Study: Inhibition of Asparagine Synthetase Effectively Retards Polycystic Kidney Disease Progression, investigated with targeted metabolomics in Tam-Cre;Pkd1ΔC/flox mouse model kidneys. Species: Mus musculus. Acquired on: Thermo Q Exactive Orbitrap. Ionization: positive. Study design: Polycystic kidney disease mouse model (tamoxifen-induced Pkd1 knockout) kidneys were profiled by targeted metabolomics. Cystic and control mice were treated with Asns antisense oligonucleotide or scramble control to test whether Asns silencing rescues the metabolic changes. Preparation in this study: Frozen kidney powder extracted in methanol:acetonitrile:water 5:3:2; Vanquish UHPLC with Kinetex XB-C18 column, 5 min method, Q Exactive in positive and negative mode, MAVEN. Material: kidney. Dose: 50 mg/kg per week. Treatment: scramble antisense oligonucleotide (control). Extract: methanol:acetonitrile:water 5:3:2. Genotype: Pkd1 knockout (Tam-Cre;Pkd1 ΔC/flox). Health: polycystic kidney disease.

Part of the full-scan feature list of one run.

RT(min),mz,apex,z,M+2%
2.24,408.332,8.3e4,-,-
2.24,593.149,6.9e4,-,-
2.25,219.095,5.3e5,-,-
2.25,674.505,1.1e5,-,-
2.25,368.301,9.1e4,-,-
2.25,100.086,8.3e4,-,-
2.25,307.188,8.0e4,-,-
2.25,132.102,8.0e4,-,-
2.25,302.233,7.2e4,-,-
2.25,407.756,1.4e5,-,-
2.25,770.179,9.6e4,3,-
2.25,582.142,8.8e4,-,-
2.25,719.446,8.7e4,-,-
2.25,324.274,8.3e4,-,-
2.25,329.230,7.6e4,-,-
2.25,786.506,6.8e4,-,-
2.25,788.523,4.4e5,-,-
2.25,476.373,2.8e5,1,-
2.25,99.014,1.5e5,-,-
2.25,581.406,1.4e5,-,-
2.25,560.129,9.1e4,-,-
2.25,572.374,9.1e4,-,-
2.25,112.528,8.9e4,-,-
2.25,263.222,8.5e4,-,-
2.25,583.883,7.7e4,-,-
2.25,112.520,7.7e4,-,-
2.25,369.351,7.5e4,-,-
2.25,571.136,7.5e4,-,-
2.25,595.920,7.1e4,-,-
2.25,136.022,7.0e4,-,-
2.26,402.358,1.0e6,1,-
2.26,193.122,4.7e5,-,-
2.26,153.113,4.0e5,-,-
2.26,299.258,2.4e5,-,-
2.26,281.247,1.6e5,-,-
2.26,559.393,1.5e5,-,-
2.26,290.610,1.2e5,-,-
2.26,697.432,1.1e5,2,-
2.26,366.337,1.1e5,-,-
2.26,743.542,7.5e4,-,-
